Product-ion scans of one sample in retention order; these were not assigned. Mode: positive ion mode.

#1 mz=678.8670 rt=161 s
ProductMz: 157.0997, 244.1334, 155.0840, 127.0886, 129.1045, 226.1227, 185.0950, 70.0668, 380.2326, 283.1820, 283.1451, 662.3704, 147.0793, 186.1266, 565.3182, 126.0573, 323.1769, 252.1382, 198.1275, 195.1157, 245.1359, 266.1178
rel_int: 999, 947, 576, 507, 499, 482, 352, 324, 274, 269, 267, 203, 197, 197, 157, 156, 151, 144, 129, 116, 106, 104

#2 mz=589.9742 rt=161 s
ProductMz: 244.1333, 155.0840, 127.0891, 157.0997, 70.0667, 147.0790, 226.1230, 129.1043, 380.2339, 185.0955, 283.1810, 283.1455, 252.1387, 126.0569, 195.1165, 198.1268, 245.1356, 186.1268, 115.0886, 323.1776, 130.0523, 101.0730
rel_int: 999, 662, 636, 629, 397, 346, 335, 299, 298, 259, 256, 207, 173, 163, 160, 130, 121, 114, 113, 106, 103, 96

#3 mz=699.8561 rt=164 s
ProductMz: 155.0804, 127.0858, 129.1013, 226.1173, 380.2260, 70.0650, 252.1329, 283.1744, 126.0540, 157.0958, 283.1384, 195.1116, 244.1275, 186.1227, 198.1222, 167.1168, 266.1116, 115.0860, 477.2762, 156.0833, 323.1701, 645.6664
rel_int: 999, 786, 355, 304, 282, 253, 242, 219, 215, 210, 180, 166, 126, 119, 114, 100, 96, 94, 93, 93, 80, 78

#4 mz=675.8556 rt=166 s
ProductMz: 155.0803, 127.0856, 244.1275, 252.1322, 126.0542, 380.2257, 129.1012, 70.0650, 195.1108, 283.1746, 226.1170, 349.1838, 157.0959, 283.1376, 167.1161, 147.0753, 477.2763, 98.0593, 156.0835, 625.9958, 662.3564, 186.1220
rel_int: 999, 737, 383, 283, 241, 208, 181, 176, 172, 156, 155, 116, 106, 101, 97, 86, 85, 84, 77, 70, 69, 62

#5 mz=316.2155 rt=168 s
ProductMz: 86.0950, 110.0687, 120.0798, 199.1766, 84.0792, 176.1149, 111.0724, 136.0711, 87.0978, 239.1070, 129.0982, 91.0517, 93.0431, 231.1182, 137.0764, 203.1344, 103.0518, 149.0574, 152.0774, 225.0920, 257.1288, 194.0918
rel_int: 999, 837, 243, 161, 136, 92, 82, 80, 75, 66, 64, 63, 60, 59, 57, 56, 55, 48, 44, 44, 44, 42

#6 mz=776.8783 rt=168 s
ProductMz: 244.1234, 776.8776, 155.0780, 598.8101, 380.2198, 246.1143, 623.3358, 720.3866, 226.1133, 127.0839, 229.0878, 357.1435, 126.0521, 599.3130, 283.1339, 283.1700, 477.2704, 129.0990, 526.2840, 574.3222, 70.0641, 639.2722
rel_int: 999, 796, 510, 397, 384, 383, 355, 352, 328, 317, 310, 301, 273, 270, 239, 229, 220, 200, 170, 159, 151, 151

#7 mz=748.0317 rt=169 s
ProductMz: 155.0757, 127.0819, 341.1693, 244.1205, 252.1248, 696.6755, 70.0629, 696.3412, 126.0506, 195.1060, 504.2275, 697.0098, 226.1101, 349.1746, 156.0793, 380.2136, 504.5612, 167.1117, 748.0298, 536.5776, 129.0979, 283.1305
rel_int: 999, 754, 408, 294, 252, 199, 180, 169, 166, 145, 127, 125, 111, 90, 89, 88, 84, 82, 79, 77, 72, 71

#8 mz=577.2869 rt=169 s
ProductMz: 155.0759, 127.0819, 403.2042, 252.1250, 500.2528, 70.0630, 126.0503, 226.1103, 195.1058, 500.7540, 451.7296, 349.1748, 167.1115, 213.1153, 354.6797, 403.7057, 283.1285, 98.0566, 452.2317, 156.0788, 129.0977, 115.0822
rel_int: 999, 759, 252, 239, 237, 204, 176, 167, 163, 143, 132, 110, 106, 95, 92, 92, 85, 84, 74, 72, 70, 64

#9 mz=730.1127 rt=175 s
ProductMz: 244.1246, 155.0784, 127.0841, 147.0734, 70.0642, 380.2205, 126.0524, 226.1144, 252.1296, 195.1090, 331.1549, 283.1711, 157.0937, 245.1273, 283.1348, 129.0996, 98.0584, 167.1146, 349.1796, 477.2683, 185.0882, 227.0993
rel_int: 999, 585, 378, 218, 205, 202, 187, 181, 175, 165, 161, 145, 134, 121, 112, 111, 100, 96, 95, 92, 88, 70

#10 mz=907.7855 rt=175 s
ProductMz: 907.7839, 244.1245, 380.2214, 226.1142, 157.0941, 155.0786, 283.1353, 185.0886, 126.0525, 283.1721, 127.0842, 598.8121, 129.0995, 720.3896, 457.7485, 477.2691, 623.3387, 70.0642, 195.1087, 817.4396, 252.1300, 574.3224
rel_int: 999, 951, 547, 451, 450, 381, 313, 298, 291, 254, 238, 235, 222, 221, 213, 208, 205, 188, 187, 179, 174, 159

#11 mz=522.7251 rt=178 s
ProductMz: 136.0718, 493.2376, 133.0569, 358.1728, 231.0549, 248.0800, 494.2409, 341.1469, 476.2099, 199.1120, 213.0443, 227.1068, 279.0891, 330.1792, 86.0943, 313.1535, 137.0748, 171.0346, 233.0858, 251.0958, 230.0715, 359.1738
rel_int: 999, 535, 349, 312, 234, 180, 155, 146, 143, 130, 110, 95, 92, 91, 90, 89, 82, 79, 78, 76, 65, 57

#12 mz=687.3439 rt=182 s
ProductMz: 136.0847, 249.1764, 277.1729, 279.1165, 411.1784, 248.1042, 133.0695, 251.1198, 250.1797, 687.3425, 137.0880, 278.1768, 555.2802, 231.0769, 226.1335, 440.2470, 86.1023, 412.1805, 393.1662, 392.2073, 280.1198, 394.1520
rel_int: 999, 813, 559, 302, 285, 277, 181, 163, 136, 95, 93, 89, 86, 83, 80, 69, 61, 57, 56, 54, 47, 47

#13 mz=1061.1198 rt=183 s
ProductMz: 226.1336, 155.0920, 1061.1206, 127.0951, 354.2008, 244.1459, 885.1948, 283.1585, 252.1505, 451.2936, 297.1753, 380.2559, 157.1080, 786.4741, 885.5212, 70.0699, 213.1376, 250.1354, 884.8607, 940.0463, 198.1362, 337.1731
rel_int: 999, 929, 754, 607, 528, 406, 316, 316, 314, 314, 310, 291, 278, 275, 258, 234, 222, 219, 218, 209, 195, 188

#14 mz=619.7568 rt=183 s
ProductMz: 226.1279, 70.0684, 157.1037, 115.0914, 283.1517, 141.1079, 169.1039, 84.0483, 354.1912, 198.1319, 155.0879, 540.0289, 101.0754, 86.1004, 226.0914, 243.1549, 323.1847, 195.1212, 341.1971, 185.1007, 244.1396, 380.2098
rel_int: 999, 547, 410, 340, 309, 299, 292, 280, 268, 260, 242, 232, 220, 218, 213, 203, 203, 191, 190, 178, 177, 177

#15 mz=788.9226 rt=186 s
ProductMz: 226.1219, 155.0837, 127.0885, 70.0668, 297.1599, 252.1381, 451.2729, 244.1330, 354.1816, 283.1445, 115.0887, 198.1269, 126.0568, 195.1155, 213.1272, 337.1562, 610.3389, 227.1241, 157.1000, 129.1040, 349.1927, 354.2170
rel_int: 999, 756, 434, 360, 313, 302, 288, 283, 271, 260, 250, 241, 225, 215, 210, 188, 180, 169, 158, 157, 148, 140

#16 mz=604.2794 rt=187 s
ProductMz: 136.0774, 133.0627, 248.0912, 303.1492, 231.0646, 521.2540, 279.1012, 86.0978, 213.0540, 328.6662, 251.1069, 137.0806, 230.0813, 202.0849, 493.2575, 226.1215, 522.2574, 185.0578, 188.0682, 320.1748, 155.0837, 70.0664
rel_int: 999, 456, 315, 266, 263, 219, 168, 130, 113, 110, 103, 94, 87, 67, 63, 63, 63, 62, 57, 56, 56, 54

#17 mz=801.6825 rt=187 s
ProductMz: 226.1217, 155.0836, 656.3600, 127.0882, 656.0259, 70.0665, 126.0567, 354.1812, 451.2722, 656.6944, 183.1517, 514.2579, 195.1156, 252.1377, 349.1917, 244.1321, 283.1432, 548.3249, 674.3358, 167.1199, 514.7589, 115.0881
rel_int: 999, 937, 699, 586, 565, 538, 464, 446, 427, 424, 371, 363, 346, 331, 327, 282, 264, 261, 248, 245, 237, 225

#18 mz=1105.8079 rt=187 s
ProductMz: 888.3843, 365.1505, 1088.0789, 226.1214, 354.1812, 1087.5751, 889.3887, 478.2368, 712.3829, 712.8851, 202.0854, 155.0829, 297.1596, 1072.5645, 1088.5793, 411.1576, 940.5018, 641.3022, 939.5024, 366.1508, 843.4454, 860.4577
rel_int: 999, 717, 646, 592, 561, 528, 480, 438, 433, 360, 346, 335, 290, 283, 270, 255, 254, 247, 245, 218, 215, 207

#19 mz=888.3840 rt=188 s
ProductMz: 365.1502, 202.0848, 478.2353, 888.3829, 366.1531, 136.0774, 411.1562, 641.3005, 277.1583, 248.0909, 479.2387, 249.1629, 524.2413, 337.1556, 279.1013, 756.3281, 450.2406, 461.2101, 433.2143, 320.1278, 642.3024, 687.3066
rel_int: 999, 584, 420, 281, 200, 199, 198, 163, 118, 113, 111, 107, 105, 86, 83, 83, 79, 72, 70, 67, 64, 56

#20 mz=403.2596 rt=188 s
ProductMz: 173.1305, 86.0977, 201.1261, 203.1412, 174.1337, 128.1087, 199.1825, 136.0773, 202.1292, 87.1008
rel_int: 999, 393, 200, 134, 98, 37, 34, 32, 24, 21

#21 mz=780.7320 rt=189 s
ProductMz: 213.1258, 226.1212, 155.0832, 451.2349, 495.2614, 127.0882, 270.1473, 283.1441, 354.1818, 297.1597, 70.0666, 733.3722, 745.3726, 747.3848, 340.2016, 198.1266, 252.1381, 337.1556, 115.0878, 323.1751, 214.1289, 452.2375
rel_int: 999, 712, 611, 421, 322, 318, 310, 281, 280, 236, 200, 174, 168, 150, 148, 142, 131, 130, 130, 116, 112, 110

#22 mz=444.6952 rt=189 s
ProductMz: 136.0774, 202.0845, 133.0629, 157.0625, 365.1518, 320.1278, 137.0810, 185.0575, 174.0901, 249.1620, 203.0882, 86.0974, 115.0508, 248.0910, 87.0557, 213.0526, 167.0486, 119.0510, 231.0658, 91.0549, 171.0424, 250.1205
rel_int: 999, 801, 237, 143, 125, 112, 108, 107, 106, 97, 85, 57, 57, 49, 49, 49, 48, 42, 39, 36, 34, 30

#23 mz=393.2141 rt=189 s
ProductMz: 393.2142, 110.0727, 120.0819, 231.1222, 129.1041, 249.1292, 257.1428, 84.0806, 232.1284, 240.1353, 136.0771, 116.0739, 225.0991, 175.0862, 212.1256, 93.0477, 240.0920, 195.0918, 259.1346, 371.1947, 86.0979, 226.1228
rel_int: 999, 130, 65, 28, 28, 26, 25, 23, 18, 17, 16, 16, 16, 16, 16, 15, 13, 12, 12, 12, 12, 11

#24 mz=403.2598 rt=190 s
ProductMz: 173.1307, 86.0977, 201.1251, 203.1409, 174.1337, 128.1086, 136.0779, 199.1822, 202.1286, 87.1007, 87.0569
rel_int: 999, 508, 186, 147, 97, 50, 33, 32, 28, 27, 24

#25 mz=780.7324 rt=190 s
ProductMz: 213.1257, 226.1216, 155.0833, 451.2352, 495.2615, 270.1475, 127.0881, 354.1814, 297.1590, 283.1439, 70.0663, 745.3705, 252.1366, 747.3870, 733.3693, 676.3484, 198.1260, 340.2014, 115.0880, 323.1754, 214.1290, 452.2380
rel_int: 999, 682, 629, 414, 305, 296, 287, 285, 238, 229, 187, 176, 152, 147, 145, 145, 143, 141, 134, 134, 133, 120

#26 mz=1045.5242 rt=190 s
ProductMz: 213.1260, 495.2610, 226.1212, 354.1813, 945.4894, 451.2358, 270.1475, 297.1590, 155.0829, 283.1430, 946.4925, 496.2646, 747.3838, 243.1480, 733.3713, 214.1294, 337.1532, 127.0881, 676.3480, 244.1324, 340.2017, 380.2329
rel_int: 999, 576, 522, 389, 324, 311, 304, 244, 241, 214, 180, 166, 127, 126, 119, 102, 92, 90, 88, 85, 83, 82

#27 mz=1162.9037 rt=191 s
ProductMz: 213.1259, 495.2618, 945.4876, 270.1481, 451.2350, 226.1214, 354.1815, 155.0833, 946.4916, 496.2639, 283.1434, 747.3875, 297.1584, 733.3727, 922.4128, 214.1281, 127.0878, 650.3326, 712.3831, 380.1974, 676.3479, 947.4939
rel_int: 999, 784, 487, 363, 316, 306, 277, 231, 230, 199, 153, 153, 144, 134, 121, 120, 90, 88, 84, 83, 81, 76

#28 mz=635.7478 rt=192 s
ProductMz: 537.7689, 538.2701, 586.7571, 175.1216, 435.2770, 587.2589, 494.2529, 538.7730, 445.7446, 254.0806, 268.0968, 129.1039, 494.7549, 563.3732, 288.2053, 529.2588, 446.2443, 157.0619, 528.7653, 240.1390, 436.2795, 480.2570
rel_int: 999, 599, 524, 442, 431, 392, 335, 255, 240, 218, 213, 191, 190, 185, 180, 166, 147, 137, 119, 118, 114, 89

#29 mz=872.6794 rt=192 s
ProductMz: 213.1258, 226.1216, 155.0832, 495.2607, 451.2350, 283.1437, 354.1811, 270.1475, 127.0881, 297.1596, 70.0662, 747.3865, 380.1958, 115.0883, 198.1259, 733.3698, 244.1316, 452.2379, 126.0564, 337.1539, 323.1747, 214.1287
rel_int: 999, 788, 501, 499, 431, 403, 393, 371, 314, 266, 206, 193, 183, 162, 160, 142, 138, 135, 125, 122, 120, 120

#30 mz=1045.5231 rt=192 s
ProductMz: 213.1258, 495.2607, 226.1217, 354.1801, 270.1479, 451.2343, 945.4859, 155.0832, 283.1433, 297.1573, 946.4903, 496.2625, 244.1324, 70.0667, 243.1484, 214.1301, 747.3892, 198.1253, 127.0881, 452.2387, 380.2338, 733.3731
rel_int: 999, 516, 494, 413, 338, 306, 306, 289, 272, 210, 187, 154, 150, 130, 126, 121, 112, 109, 104, 104, 101, 98

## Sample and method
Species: Homo sapiens
Mass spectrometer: maXis
Preparation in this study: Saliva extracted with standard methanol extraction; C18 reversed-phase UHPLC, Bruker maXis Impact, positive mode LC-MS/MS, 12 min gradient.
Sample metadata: time: time point 5; material: saliva; extract: methanol
Project: SEED - Saliva Metabolomics
Repository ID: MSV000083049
